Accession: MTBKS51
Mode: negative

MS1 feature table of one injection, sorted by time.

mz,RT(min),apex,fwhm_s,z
146.932,10.65,1.0e1,5,-
101.942,10.65,6.8e0,5,-
117.929,10.66,2.5e1,6,-
170.833,10.66,2.2e1,24,-
103.916,10.66,1.5e1,7,-
102.951,10.67,2.4e1,5,-
206.976,10.67,1.4e1,7,-
134.892,10.68,2.4e1,5,-
325.182,10.69,6.1e0,6,-
197.807,10.70,2.9e1,17,-
429.805,10.70,4.1e0,6,-
151.875,10.71,4.1e0,4,-
405.266,10.71,1.9e1,12,-
164.839,10.71,1.1e1,4,-
180.875,10.71,6.1e0,4,-
425.109,10.71,6.1e0,5,-
172.864,10.73,8.4e0,5,-
134.985,10.74,1.0e1,5,-
215.866,10.75,7.1e0,4,-
153.870,10.76,1.1e1,4,-
101.937,10.76,9.1e0,6,-
197.810,10.76,2.9e1,5,-
102.949,10.77,1.9e1,5,-
173.868,10.77,1.1e1,6,-
163.856,10.77,9.1e0,6,-
182.859,10.77,3.0e0,4,-
134.895,10.78,2.1e1,4,-
197.854,10.78,8.1e0,5,-
162.839,10.79,3.0e1,21,-
339.202,10.79,1.2e1,6,-
178.979,10.79,1.2e1,6,-
143.985,10.79,6.1e0,6,-
129.867,10.79,4.8e0,7,-
117.929,10.80,2.8e1,3,-
112.985,10.81,9.1e0,4,-
485.249,10.81,4.1e0,5,-
405.270,10.82,1.9e1,5,-
113.925,10.82,9.1e0,4,-
122.892,10.82,6.2e0,7,-
128.929,10.82,5.1e0,7,-
209.831,10.82,5.1e0,5,-
145.932,10.83,1.1e1,6,-
127.869,10.84,2.8e1,6,-
151.877,10.84,1.0e1,2,-
134.892,10.85,2.6e1,21,-
145.929,10.85,1.3e1,5,-
199.805,10.86,2.1e1,9,-
207.833,10.86,1.3e1,5,-
153.880,10.87,7.7e0,4,-
103.918,10.87,1.2e1,12,-
168.837,10.89,1.7e1,7,-
164.840,10.89,9.1e0,6,-
161.871,10.90,1.1e1,5,-
217.863,10.90,7.1e0,3,-
197.809,10.91,3.2e1,9,-
195.811,10.91,2.5e1,3,-
339.192,10.91,9.1e0,5,-
143.871,10.91,8.1e0,6,-
265.144,10.92,1.6e1,7,-
178.867,10.92,7.8e0,4,-
311.163,10.92,5.1e0,4,-
181.838,10.92,4.1e0,5,-
160.840,10.93,3.1e1,16,-
173.868,10.93,8.7e0,2,-
135.899,10.93,6.1e0,12,-
147.894,10.94,4.1e0,5,-
178.980,10.96,1.0e1,4,-
118.993,10.96,5.1e0,8,-
265.149,10.97,2.3e1,5,-
117.930,10.98,2.1e1,4,-
206.969,10.98,1.6e1,8,-
157.866,10.98,1.2e1,5,-
144.927,10.98,1.2e1,5,-
405.265,10.99,1.9e1,11,-
125.924,10.99,1.4e1,7,-
485.280,10.99,1.0e1,7,-
146.943,11.00,8.8e0,4,-
172.869,11.00,6.0e0,3,-
155.856,11.00,5.1e0,3,-
129.867,11.01,7.1e0,6,-
174.826,11.02,8.1e0,5,-
210.824,11.02,4.1e0,4,-
100.932,11.03,2.7e1,16,-
153.869,11.04,1.0e1,6,-
143.864,11.04,7.1e0,5,-
201.845,11.04,7.1e0,5,-
197.805,11.04,3.0e1,11,-
145.926,11.04,1.2e1,8,-
159.865,11.05,1.4e1,9,-
122.893,11.05,5.1e0,4,-
162.837,11.07,2.6e1,7,-
197.809,11.09,3.4e1,6,-
195.810,11.09,3.1e1,8,-
170.829,11.09,2.5e1,4,-
265.148,11.09,2.1e1,6,-
182.854,11.09,4.1e0,6,-
160.843,11.10,2.5e1,4,-
125.930,11.11,1.4e1,8,-
189.859,11.11,6.1e0,4,-
200.854,11.12,8.1e0,4,-
146.939,11.14,1.3e1,4,-
103.921,11.15,1.1e1,5,-
183.010,11.15,1.0e1,6,-
118.993,11.16,1.0e1,7,-
127.870,11.17,2.6e1,7,-
125.930,11.17,1.4e1,8,-
206.967,11.17,1.2e1,4,-
337.195,11.17,1.2e1,4,-
339.190,11.18,1.0e1,3,-
141.867,11.19,1.3e1,6,-
174.830,11.19,1.2e1,2,-
187.978,11.19,8.1e0,4,-
114.932,11.20,1.3e1,11,-
118.923,11.20,9.1e0,4,-
176.839,11.20,7.9e0,4,-
145.934,11.20,7.1e0,3,-
117.927,11.21,2.6e1,14,-
207.837,11.21,1.4e1,3,-
162.984,11.21,1.2e1,8,-
216.853,11.23,1.1e1,5,-
170.837,11.24,2.3e1,4,-
206.972,11.25,1.5e1,4,-
161.872,11.26,1.0e1,6,-
206.832,11.26,7.1e0,8,-
143.993,11.26,4.1e0,9,-
127.871,11.28,2.0e1,3,-
160.841,11.29,3.3e1,14,-
339.202,11.29,1.4e1,4,-
200.852,11.29,5.1e0,8,-
205.839,11.30,8.3e0,8,-
297.152,11.31,2.2e1,9,-
114.933,11.31,1.6e1,9,-
134.984,11.31,9.2e0,7,-
311.177,11.31,7.1e0,3,-
100.932,11.32,2.8e1,10,-
170.832,11.32,2.2e1,11,-
118.903,11.32,9.1e0,4,-
183.018,11.33,1.4e1,6,-
168.836,11.34,1.3e1,6,-
485.290,11.36,8.1e0,8,-
123.900,11.37,6.1e0,2,-
125.872,11.37,3.1e1,5,-
102.945,11.37,2.1e1,11,-
144.922,11.37,7.6e0,4,-
197.809,11.39,3.7e1,12,-
195.812,11.39,2.4e1,4,-
173.869,11.39,1.5e1,3,-
155.863,11.39,6.8e0,4,-
127.871,11.40,2.1e1,6,-
103.918,11.40,1.2e1,5,-
325.190,11.41,1.0e1,3,-
199.804,11.42,1.6e1,5,-
161.862,11.42,1.4e1,3,-
159.871,11.42,1.2e1,5,-
118.009,11.42,4.1e0,5,-
199.848,11.42,9.7e0,4,-
125.875,11.44,3.2e1,4,-
216.852,11.44,1.1e1,7,-
136.887,11.45,9.8e0,4,-
151.877,11.45,8.9e0,7,-
219.846,11.46,3.0e0,4,-
134.894,11.47,2.6e1,5,-
168.837,11.47,1.4e1,6,-
197.858,11.47,6.0e0,5,-
174.827,11.48,8.6e0,5,-
143.873,11.48,9.1e0,6,-
163.852,11.48,8.1e0,3,-
117.925,11.49,2.3e1,3,-
174.864,11.49,7.1e0,3,-
118.930,11.50,9.0e0,9,-
118.991,11.51,9.7e0,8,-
187.973,11.51,6.0e0,5,-
172.833,11.52,2.1e1,20,-
199.802,11.52,2.0e1,5,-
153.873,11.53,9.5e0,6,-
127.869,11.53,2.4e1,7,-
205.833,11.54,9.4e0,3,-
468.969,11.54,4.1e0,3,-
117.928,11.55,2.6e1,18,-
102.949,11.55,2.2e1,11,-
297.148,11.55,1.8e1,11,-
188.835,11.55,4.1e0,5,-
197.805,11.56,3.4e1,7,-
162.836,11.57,2.1e1,4,-
125.927,11.58,1.2e1,4,-
172.867,11.58,9.9e0,4,-
146.934,11.58,9.1e0,3,-
151.876,11.59,9.1e0,6,-
485.274,11.60,1.6e1,4,-
114.936,11.60,1.4e1,7,-
125.931,11.61,1.8e1,7,-
405.268,11.62,2.2e1,14,-
165.872,11.62,5.1e0,5,-
197.810,11.63,3.3e1,7,-
208.826,11.64,5.1e0,5,-
134.987,11.64,1.2e1,8,-
173.869,11.64,8.1e0,5,-
325.194,11.64,5.2e0,5,-
187.969,11.64,5.1e0,4,-
125.874,11.65,3.3e1,43,-
